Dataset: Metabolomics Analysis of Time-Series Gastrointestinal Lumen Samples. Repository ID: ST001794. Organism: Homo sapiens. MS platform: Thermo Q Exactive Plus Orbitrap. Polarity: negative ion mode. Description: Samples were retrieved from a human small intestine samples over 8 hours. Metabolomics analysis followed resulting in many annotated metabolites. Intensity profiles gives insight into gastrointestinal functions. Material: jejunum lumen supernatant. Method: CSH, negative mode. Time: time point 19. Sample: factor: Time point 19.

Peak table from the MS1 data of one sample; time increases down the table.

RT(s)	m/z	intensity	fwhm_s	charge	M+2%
27	343.2109	2.3e5	2	-	-
27	146.0229	1.6e5	2	-	-
27	212.0993	1.6e5	8	-	-
27	367.1566	1.4e5	1	-	-
27	304.2102	1.4e5	5	-	-
27	199.1324	1.1e5	3	-	-
27	261.1360	6.3e4	2	-	-
27	345.0139	5.6e4	5	-	-
28	124.5715	3.9e5	2	-	-
28	612.3102	2.6e5	2	-	-
28	337.2006	2.3e5	3	-	-
28	270.1697	2.2e5	2	-	-
28	512.3024	2.2e5	2	-	-
28	124.5744	2.1e5	2	-	-
28	309.1692	2.0e5	3	-	-
28	470.2863	2.0e5	2	-	-
28	173.1165	1.8e5	2	-	-
28	186.9718	1.5e5	3	-	-
28	124.8226	8.1e4	2	-	-
28	119.0233	6.0e4	6	-	-
28	241.1428	5.6e4	3	-	-
28	580.2902	3.4e5	3	1	-
28	305.0215	2.0e5	6	-	-
29	144.0438	2.1e5	3	-	-
29	135.0433	2.0e5	3	-	-
29	554.3128	1.9e5	2	-	-
29	211.0960	1.8e5	5	-	-
29	211.2239	1.4e5	3	-	-
29	506.2627	1.1e5	2	-	-
29	140.9852	7.4e4	4	-	-
29	211.0657	5.9e4	6	-	-
29	293.1744	4.1e5	2	-	-
29	315.1353	3.3e5	2	-	-
29	138.0179	1.7e5	2	-	-
29	213.1481	1.1e5	1	-	-
29	269.2472	1.0e5	4	-	-
29	212.0512	1.8e5	4	-	-
29	175.9515	1.1e5	7	-	-
29	323.2213	1.1e5	2	-	-
29	132.8661	8.7e4	2	-	-
30	469.3623	4.3e5	2	-	-
30	137.0255	1.3e5	3	-	-
30	224.1641	1.9e5	2	-	-
30	134.8634	8.8e4	3	-	-
31	313.2367	2.0e5	1	-	-
32	288.9075	3.7e5	112	-	-
32	311.9000	8.8e4	4	-	-
32	156.9416	3.3e5	18	-	-
32	313.1179	1.2e5	2	-	-
32	289.9072	7.3e4	1	-	-
32	143.1060	2.2e5	4	-	-
32	137.0257	1.6e5	3	-	-
33	402.2588	3.4e5	1	-	-
33	540.3339	1.7e5	2	-	-
33	212.0480	1.6e5	5	-	-
33	319.1898	1.1e5	2	-	-
33	329.0836	1.0e5	2	-	-
33	249.1483	2.5e5	2	-	-
33	283.1359	1.2e5	1	-	-
33	299.0046	1.2e5	3	-	-
33	214.1796	1.0e5	1	-	-
33	358.9444	9.9e4	5	-	-
33	335.2212	3.1e5	4	-	-
33	215.0808	8.7e4	13	-	-
34	268.9000	1.3e5	10	-	-
34	282.2505	1.1e5	4	-	-
34	143.0486	9.0e4	2	-	-
34	275.1641	2.0e5	2	-	-
34	321.2055	1.2e5	3	-	-
35	137.0258	2.1e5	8	-	-
35	139.0053	2.0e5	4	-	-
35	135.0341	1.8e5	10	-	-
35	156.9957	1.8e5	30	-	-
35	381.2266	1.5e5	2	-	-
35	212.1110	8.9e4	5	-	-
35	445.1846	2.3e5	2	-	-
36	212.0501	1.5e5	3	-	-
36	370.8670	1.2e5	9	-	-
36	287.9102	1.1e5	9	-	-
36	234.9195	4.1e5	111	-	-
36	233.9227	2.8e5	111	-	-
36	309.1517	1.2e5	3	-	-
36	213.0215	1.1e5	3	-	-
36	312.8968	9.3e4	4	-	-
37	159.9739	8.5e4	3	-	-
37	379.1541	1.8e5	2	-	-
37	239.0583	1.6e5	2	-	-
38	471.1160	2.8e5	2	-	-
38	355.1102	1.3e5	2	-	-
38	473.1121	7.2e4	2	-	-
38	307.1570	1.2e5	2	-	-
38	364.8877	1.2e5	7	-	-
38	323.2212	4.0e5	3	1	-
38	132.8661	1.0e5	6	-	-
39	212.1024	1.0e5	6	-	-
39	212.0394	9.8e4	5	-	-
39	183.1374	8.8e4	2	-	-
39	234.8706	8.4e4	10	-	-
39	125.8982	1.3e5	3	-	-
40	171.1374	2.7e5	3	-	-
40	178.9435	1.6e5	11	-	-
40	142.0185	2.2e5	18	-	-
40	374.8929	2.0e5	50	1	-
40	207.1374	1.6e5	2	-	-
40	141.9808	1.4e5	9	-	-
40	215.0810	5.9e4	10	-	-
41	433.2151	2.3e5	1	-	-
41	212.0471	1.3e5	4	-	-
41	323.1671	9.5e4	5	-	-
41	116.9268	1.7e5	13	-	-
41	271.2267	1.4e5	2	-	-
41	238.9102	8.6e4	6	-	-
42	201.0240	9.7e4	7	-	-
42	336.8973	8.0e4	10	-	-
42	137.0257	2.3e5	3	-	-
42	238.8689	1.3e5	5	-	-
42	140.9815	1.2e5	6	-	-
43	329.2105	3.0e5	1	-	-
43	229.1798	2.0e5	2	-	-
43	369.1256	1.6e5	3	-	-
43	393.1699	3.6e5	3	-	-
44	212.9258	3.1e5	6	-	-
44	211.2261	2.1e5	6	-	-
44	143.9766	9.7e4	2	-	-
45	124.9666	2.8e5	28	-	-
45	236.9151	1.8e5	8	-	-
45	445.2196	8.5e4	4	-	-
45	269.2111	4.4e5	3	-	-
45	144.9728	2.4e5	30	-	-
45	295.2266	2.3e5	3	-	-
45	290.9026	9.3e4	3	-	-
45	271.2266	3.6e5	1	-	-
45	317.2105	2.5e5	1	-	-
45	171.1374	1.6e5	3	-	-
45	148.1114	1.4e5	4	-	-
45	185.1532	1.3e5	2	-	-
46	116.9268	2.1e5	26	-	-
46	377.2709	2.1e5	4	-	-
46	304.2093	6.3e4	3	-	-
46	139.0383	2.5e5	3	-	-
46	469.2636	1.2e5	3	-	-
47	135.0342	1.8e5	13	-	-
47	204.9400	1.1e5	17	-	-
47	137.0257	2.2e5	4	-	-
47	213.1363	1.1e5	2	-	-
47	136.9349	9.7e4	2	-	-
48	197.0471	7.9e4	20	-	-
48	414.8857	1.7e5	35	-	-
48	328.9829	9.1e4	3	-	-
49	260.9154	1.0e5	6	-	-
49	209.9330	1.6e5	5	-	-
49	298.1286	8.4e4	3	-	-
50	164.0449	8.6e4	2	-	-
50	138.9858	7.9e4	8	-	-
50	421.2249	1.5e5	3	-	-
50	262.0198	1.3e5	9	-	-
50	142.9772	4.8e5	78	-	-
50	220.0187	8.8e4	4	-	-
50	242.9842	8.3e4	7	-	-
51	118.0281	1.0e5	3	-	-
51	212.1023	9.6e4	4	-	-
51	146.0230	6.7e4	14	-	-
51	194.9045	1.3e5	2	-	-
51	203.9439	1.1e5	3	-	-
51	215.0811	1.1e5	4	-	-
52	212.1260	4.6e5	3	-	-
52	474.8515	8.8e4	2	-	-
52	204.9689	8.5e4	6	-	-
52	354.9235	8.0e4	5	-	-
52	215.0666	6.8e4	9	-	-
52	220.9548	1.2e5	5	-	-
52	370.8669	1.2e5	3	-	-
53	393.2827	6.7e4	3	-	-
53	212.0515	1.6e5	5	-	-
54	155.0000	3.7e5	117	-	-
54	499.1475	8.3e4	4	-	-
54	240.8693	1.6e5	5	-	-
54	396.9290	1.8e5	30	-	-
54	272.9206	9.3e4	7	-	-
55	137.0258	3.4e5	8	-	-
55	246.9798	1.4e5	6	-	-
55	336.8972	1.2e5	2	-	-
56	213.1353	1.2e5	6	-	-
57	118.9678	9.5e4	7	-	-
57	226.0895	9.3e4	4	-	-
57	123.9703	8.1e4	2	-	-
57	494.8972	7.3e4	10	-	-
57	154.9423	5.7e4	16	-	-
57	213.1319	1.1e5	5	-	-
57	381.0076	9.9e4	1	-	-
58	199.1691	2.3e5	7	-	-
58	200.9483	2.0e5	26	-	-
58	212.0957	1.8e5	18	-	-
59	212.9259	2.7e5	6	-	-
59	358.9445	1.1e5	2	-	-
59	393.2943	6.4e4	4	-	-
60	198.9528	9.1e4	8	-	-
60	211.0658	8.0e4	2	-	-
61	137.0258	3.1e5	5	-	-
61	201.9480	1.7e5	31	-	-
61	213.1350	1.2e5	4	-	-
61	299.2577	8.5e4	2	-	-
61	307.1933	2.1e5	3	-	-
61	315.9257	8.9e4	2	-	-
61	305.0219	7.8e4	9	-	-
62	297.2421	1.5e5	6	-	-
62	393.2834	1.0e5	2	-	-
62	352.9277	1.0e5	4	-	-
62	270.9248	8.5e4	4	-	-
62	142.0185	2.3e5	20	-	-
62	268.9001	8.4e4	5	-	-
63	137.0257	3.3e5	2	-	-
63	340.2015	1.9e5	7	-	-
63	337.2038	1.6e5	3	-	-
63	233.1535	8.7e4	4	-	-
63	135.0341	2.3e5	29	-	-
64	480.3788	1.8e5	5	-	-
64	456.3345	1.5e5	5	-	-
64	311.9002	9.7e4	2	-	-
64	602.3445	2.4e5	4	-	-
64	333.2269	1.8e5	4	-	-
65	137.0257	3.0e5	3	-	-
65	220.9550	1.1e5	2	-	-
65	578.3443	3.2e5	4	1	-
65	124.9666	2.3e5	13	-	-
65	293.8898	7.7e4	12	-	-
65	199.9518	7.1e4	8	-	-
66	225.1844	2.0e5	5	-	-
66	202.9858	1.4e5	13	-	-
66	213.0190	1.2e5	6	-	-
66	256.9555	8.3e4	8	-	-
67	118.9678	9.6e4	2	-	-
67	164.0450	8.2e4	4	-	-
68	114.9345	2.2e5	6	-	-
68	292.9446	2.2e5	109	-	-
68	602.3442	1.2e5	2	-	-
69	237.8699	1.2e5	3	-	-
69	328.9827	8.4e4	2	-	-
69	137.0258	3.1e5	4	-	-
70	381.2299	1.2e5	5	-	-
70	578.3441	2.4e5	3	1	-
70	212.0996	1.5e5	6	-	-
71	114.9345	1.9e5	26	-	-
71	465.2795	1.2e5	3	-	-
71	137.0258	2.9e5	4	-	-
72	199.1691	1.2e5	4	-	-
72	116.0237	1.1e5	4	-	-
72	213.0201	1.4e5	16	-	-
73	211.2263	1.6e5	7	-	-
73	212.0480	9.4e4	5	-	-
73	294.9404	7.5e4	3	-	-
73	212.1024	7.1e4	2	-	-
74	215.0667	6.1e4	6	-	-
74	212.0956	1.5e5	4	-	-
74	473.2807	2.1e5	4	1	-
74	285.1847	1.6e5	2	-	-
75	171.1374	1.3e5	5	-	-
75	628.2821	1.1e5	4	-	-
75	299.2000	9.2e4	3	-	-
76	321.2091	1.8e5	5	-	-
76	148.1114	1.2e5	5	-	-
76	212.0923	3.3e5	27	-	-
76	546.2791	3.1e5	4	1	-
77	425.2562	1.1e5	4	-	-
77	304.2101	9.4e4	3	-	-
77	363.2195	9.1e4	3	-	-
77	124.9666	2.4e5	38	-	-
77	351.2195	1.9e5	5	-	-
77	217.0377	8.1e4	16	-	-
77	554.3442	1.4e5	3	-	-
78	212.0509	1.8e5	9	-	-
78	235.9520	8.1e4	2	-	-
78	142.0393	1.0e5	3	-	-
78	146.0231	8.2e4	4	-	-
79	116.9707	2.2e5	39	-	-
80	316.9223	1.1e5	4	-	-
80	297.1516	1.0e5	4	-	-
81	212.0957	1.4e5	2	-	-
81	393.2828	6.1e4	2	-	-
82	137.0258	3.8e5	11	-	-
82	212.0992	1.9e5	5	-	-
82	269.2475	8.6e4	4	-	-
82	143.0234	7.0e4	5	-	-
83	381.2030	3.7e5	3	1	-
83	319.2262	1.1e5	3	-	-
83	215.0809	8.0e4	6	-	-
83	357.1588	7.6e4	3	-	-
83	395.1875	4.1e5	3	1	23
83	212.0513	1.8e5	3	-	-
84	213.1327	1.4e5	15	-	-
84	473.1646	1.4e5	3	-	-
84	220.0186	1.2e5	4	-	-
84	126.9995	2.8e5	16	-	-
84	445.2194	1.3e5	3	-	-
84	332.2691	1.1e5	7	-	-
84	242.1748	9.9e4	3	-	-
84	313.2162	9.1e4	3	-	-
84	212.1343	4.3e5	2	-	-
84	480.3070	1.9e5	3	-	-
84	239.2001	1.6e5	3	-	-
84	283.1092	1.2e5	2	-	-
85	232.9780	4.6e5	125	-	-
85	212.9258	3.0e5	2	-	-
85	636.3473	2.1e5	3	-	-
85	530.2995	1.4e5	3	-	-
85	212.0547	3.3e5	33	-	-
85	187.0959	2.8e5	3	-	-
85	391.2238	1.4e5	3	-	-
85	393.2933	9.5e4	4	-	-
85	344.2790	9.4e4	4	-	-
86	452.2765	4.1e5	3	1	-
86	580.3596	3.1e5	4	1	-
86	304.2126	1.1e5	3	-	-
86	415.3051	1.0e5	6	-	-
86	395.2453	1.4e5	4	-	-
86	213.0218	1.3e5	3	-	-
86	352.9275	1.0e5	3	-	-
87	336.9627	1.2e5	4	-	-
87	279.2316	9.3e4	4	-	-
87	155.9452	3.6e5	122	-	-
87	469.2636	1.9e5	7	-	-
87	236.9151	1.2e5	6	-	-
87	211.2251	1.8e5	2	-	-
89	226.0895	1.2e5	2	-	-
89	359.2191	1.3e5	2	-	-
90	212.0510	1.6e5	4	-	-
90	315.9257	8.4e4	9	-	-
91	135.0341	2.0e5	15	-	-
91	194.9045	1.3e5	4	-	-
91	309.2032	1.0e5	2	-	-
91	215.0809	9.1e4	3	-	-
91	364.8878	1.0e5	3	-	-
92	171.1011	4.3e5	4	-	-
92	336.9085	1.1e5	3	-	-
92	293.8899	8.8e4	3	-	-
92	412.8943	1.1e5	6	-	-
92	269.2476	7.8e4	19	-	-
93	212.1343	3.0e5	4	-	-
93	381.0076	9.6e4	5	-	-
93	119.0233	7.5e4	6	-	-
93	141.0183	6.9e4	7	-	-
93	395.2183	2.5e5	3	1	-
93	409.2034	2.0e5	3	-	-
93	439.2712	1.0e5	3	-	-
95	135.0342	2.2e5	6	-	-
95	242.9841	9.0e4	9	-	-
96	478.2917	4.8e5	3	1	-
96	197.0472	1.3e5	2	-	-
96	568.3596	3.5e5	4	1	-
96	297.1516	8.2e4	4	-	-
97	142.0186	2.5e5	31	-	-
97	287.9102	1.4e5	6	-	-
97	387.2292	7.9e4	3	-	-
98	212.0958	2.3e5	5	-	-
98	411.2736	1.4e5	3	-	-
98	434.9304	1.1e5	4	-	-
98	496.8880	9.6e4	2	-	-
98	299.0048	1.6e5	8	-	-
98	300.9107	9.5e4	6	-	-
99	316.9222	1.3e5	3	-	-
99	494.8970	8.4e4	4	-	-
100	135.0341	2.3e5	2	-	-
100	395.2185	1.2e5	2	-	-
100	211.0658	7.9e4	15	-	-
100	337.2138	2.2e5	3	-	-
100	409.2034	2.0e5	4	1	24
100	148.1115	1.3e5	6	-	-
101	489.2758	1.9e5	4	-	-
101	347.2420	1.3e5	3	-	-
101	436.2815	1.1e5	3	-	-
101	328.9831	8.5e4	7	-	-
101	336.8973	6.6e4	5	-	-
101	341.2681	1.5e5	3	-	-
102	202.9859	1.6e5	7	-	-
102	370.8670	1.3e5	3	-	-
103	434.8593	1.2e5	3	-	-
103	289.9073	8.0e4	3	-	-
103	396.8747	7.2e4	5	-	-
104	137.0258	3.9e5	20	-	-
104	126.9995	2.7e5	17	-	-
104	307.2266	2.6e5	4	-	-
104	335.2191	1.3e5	2	-	-
105	262.0198	1.9e5	15	-	-
105	445.2196	1.6e5	2	-	-
105	418.9114	1.4e5	6	-	-
105	116.0237	1.1e5	2	-	-
105	297.1518	8.9e4	9	-	-
105	394.2611	8.1e4	6	-	-
106	139.0053	3.0e5	5	-	-
106	405.2394	1.6e5	3	-	-
106	494.3233	1.4e5	3	-	-
106	201.9480	1.3e5	2	-	-
106	409.2424	9.9e4	2	-	-
106	204.9399	9.8e4	9	-	-
106	154.9425	6.2e4	12	-	-
106	554.3441	3.9e5	4	1	-
106	650.3627	2.2e5	3	-	-
106	332.2690	1.4e5	6	-	-
106	298.1288	9.5e4	5	-	-
106	226.0895	7.2e4	13	-	-
